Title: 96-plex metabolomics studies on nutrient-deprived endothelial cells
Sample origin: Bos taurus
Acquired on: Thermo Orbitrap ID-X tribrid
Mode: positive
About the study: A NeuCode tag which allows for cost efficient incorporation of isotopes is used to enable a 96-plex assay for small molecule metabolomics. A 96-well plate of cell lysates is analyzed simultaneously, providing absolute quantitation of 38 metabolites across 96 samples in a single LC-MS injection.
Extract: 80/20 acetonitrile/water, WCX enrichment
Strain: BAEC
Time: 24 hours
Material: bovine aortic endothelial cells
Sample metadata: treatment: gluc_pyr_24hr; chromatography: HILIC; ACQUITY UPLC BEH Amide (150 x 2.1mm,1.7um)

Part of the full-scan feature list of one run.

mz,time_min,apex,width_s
242.268,10.66,1.9e6,14
209.199,10.66,6.8e6,8
241.261,10.68,7.3e6,11
241.263,10.68,2.6e6,8
245.282,10.68,2.2e6,11
244.275,10.68,1.9e6,8
244.280,10.68,1.8e6,11
245.281,10.68,1.7e6,5
235.239,10.68,1.3e6,9
244.277,10.71,1.4e6,13
245.284,10.73,2.2e6,9
242.214,10.73,1.2e6,20
242.284,10.79,5.4e6,77
211.211,10.93,2.0e6,8
214.217,10.93,1.6e6,8
217.236,10.93,1.4e6,5
211.199,10.93,1.3e6,6
211.201,10.93,1.3e6,8
214.233,10.93,1.2e6,8
242.161,10.94,4.2e7,5
210.193,10.95,1.5e6,8
212.205,10.95,1.4e6,9
243.165,10.99,6.4e6,9
215.261,11.12,4.9e7,4
211.237,11.12,3.7e7,10
210.230,11.12,3.6e7,9
211.236,11.12,3.4e7,5
210.235,11.12,3.2e7,10
213.248,11.12,3.1e7,10
212.250,11.12,3.1e7,8
210.232,11.12,3.0e7,7
211.217,11.12,2.2e7,6
213.241,11.12,1.4e7,8
214.254,11.12,1.4e7,9
214.236,11.12,1.3e7,7
209.223,11.13,2.2e7,5
218.273,11.13,1.4e7,4
210.223,11.13,1.2e7,8
219.285,11.15,4.5e6,5
214.245,11.15,1.4e6,10
238.278,11.17,1.3e6,10
209.224,11.17,2.2e7,9
209.226,11.17,1.3e7,9
216.269,11.17,2.6e6,8
218.281,11.19,5.9e7,8
212.243,11.19,5.0e7,9
211.238,11.19,2.9e7,6
212.246,11.19,2.8e7,10
217.275,11.19,1.0e7,7
214.247,11.19,1.3e6,10
218.273,11.20,2.8e7,9
215.261,11.20,2.2e7,7
216.260,11.22,4.6e6,8
217.266,11.22,4.0e6,10
212.235,11.22,1.9e6,11
214.255,11.24,4.5e6,4
241.277,11.26,1.5e7,4
240.263,11.26,1.2e7,6
218.281,11.26,3.4e7,4
241.269,11.27,2.2e7,4
244.287,11.27,1.9e7,7
240.264,11.27,1.5e7,4
238.252,11.27,1.2e7,7
242.275,11.27,9.5e6,7
239.259,11.27,6.1e6,7
244.259,11.27,2.5e6,5
211.217,11.27,7.9e6,5
214.254,11.27,3.0e6,6
238.250,11.29,1.7e7,8
237.244,11.29,1.5e7,5
237.246,11.29,1.3e7,7
241.241,11.29,5.7e6,5
239.262,11.29,2.5e6,7
214.236,11.29,2.2e6,8
241.270,11.31,1.8e7,7
238.278,11.32,1.3e6,10
209.226,11.34,1.4e6,6
212.242,11.36,5.7e6,5
237.246,11.39,2.6e6,10
219.209,11.57,2.1e6,5
219.240,11.62,1.9e6,6
218.234,11.62,1.7e6,6
212.240,11.67,2.4e6,5
212.241,11.70,3.4e6,6
211.236,11.70,2.6e6,6
213.246,11.70,2.2e6,5
212.243,11.70,2.1e6,6
219.275,11.70,1.7e6,6
214.252,11.70,1.5e6,6
213.249,11.70,1.3e6,6
214.255,11.70,1.3e6,6
215.259,11.70,1.2e6,9
215.261,11.70,1.2e6,6
280.285,12.42,1.2e6,5
278.272,12.45,1.5e6,11
280.287,12.45,1.4e6,11
218.234,12.49,5.1e6,6
259.314,12.54,1.9e6,6
258.811,12.54,1.5e6,6
219.245,12.57,1.7e6,6
259.813,12.57,1.4e6,5
255.265,12.59,1.2e6,6
218.235,12.64,1.1e7,9
218.744,12.64,1.7e6,6
218.736,12.67,4.4e6,6
280.269,12.71,1.4e6,8
283.276,12.73,1.9e6,17
282.296,12.73,1.9e6,6
285.315,12.73,1.6e6,5
278.767,12.73,1.5e6,6
282.292,12.73,1.5e6,6
278.762,12.73,1.4e6,5
283.806,12.73,1.2e6,5
258.773,12.78,1.1e7,5
257.768,12.78,1.1e7,5
258.271,12.78,1.1e7,5
257.265,12.78,1.1e7,6
256.762,12.78,5.7e6,5
259.779,12.80,1.2e6,6
280.247,12.86,1.5e6,6
213.228,12.88,5.4e6,5
215.253,12.88,3.3e6,5
212.234,12.88,3.0e6,6
211.228,12.88,2.4e6,6
211.231,12.88,2.0e6,6
250.334,12.88,3.5e6,5
250.340,12.88,2.6e6,6
250.331,12.88,1.8e6,6
250.322,12.88,1.3e6,6
249.768,12.88,1.3e6,6
250.269,12.88,1.2e6,6
275.303,12.89,2.2e6,6
211.218,12.91,1.6e6,5
254.248,12.91,1.9e6,22
258.706,12.91,1.2e6,6
253.810,12.93,2.8e6,6
253.307,12.93,2.8e6,5
257.218,12.97,1.2e6,3
279.229,12.98,1.3e6,5
280.234,12.98,1.2e6,5
281.240,12.98,1.2e6,5
259.302,13.01,1.5e7,3
258.285,13.01,1.3e6,5
255.284,13.01,1.3e6,5
260.308,13.03,1.7e7,4
260.303,13.03,1.2e7,4
258.799,13.03,1.0e7,4
259.805,13.03,9.1e6,3
256.278,13.03,9.0e6,4
253.262,13.03,7.0e6,4
254.268,13.03,4.9e6,4
258.296,13.03,4.9e6,4
259.288,13.03,3.4e6,5
253.260,13.03,3.2e6,4
260.811,13.03,1.6e6,4
250.270,13.04,8.4e6,5
249.768,13.04,7.5e6,4
249.265,13.04,1.8e6,4
251.789,13.06,2.2e6,4
259.293,13.10,4.2e6,5
255.770,13.10,1.5e6,6
283.276,13.10,7.8e6,6
255.271,13.11,7.1e6,6
256.275,13.11,6.3e6,5
258.287,13.11,5.4e6,5
257.287,13.11,4.9e6,5
255.269,13.11,4.7e6,5
255.274,13.11,3.5e6,6
253.771,13.11,2.0e6,5
257.290,13.11,1.7e6,5
257.281,13.11,1.4e6,5
259.304,13.18,1.4e6,4
249.769,13.22,7.3e6,4
254.297,13.22,5.7e6,4
252.787,13.22,4.8e6,4
249.771,13.22,3.1e6,5
253.791,13.22,3.0e6,4
250.772,13.22,3.0e6,5
251.778,13.22,2.8e6,4
255.268,13.22,2.7e6,4
259.293,13.22,2.6e6,5
254.794,13.22,2.5e6,4
250.778,13.22,2.4e6,4
256.775,13.22,1.9e6,4
256.277,13.22,1.9e6,7
250.270,13.22,1.8e6,4
252.784,13.22,1.8e6,4
250.775,13.22,1.6e6,4
251.788,13.22,1.5e6,4
251.781,13.22,1.3e6,5
260.302,13.24,1.8e6,4
259.792,13.24,1.7e6,4
256.773,13.24,1.5e6,7
282.219,13.29,2.8e6,9
255.245,13.37,2.0e6,6
254.210,16.01,1.4e6,5
256.222,16.04,1.6e6,3
232.301,16.08,5.1e6,11
231.285,16.13,1.5e6,9
254.210,16.14,3.3e6,8
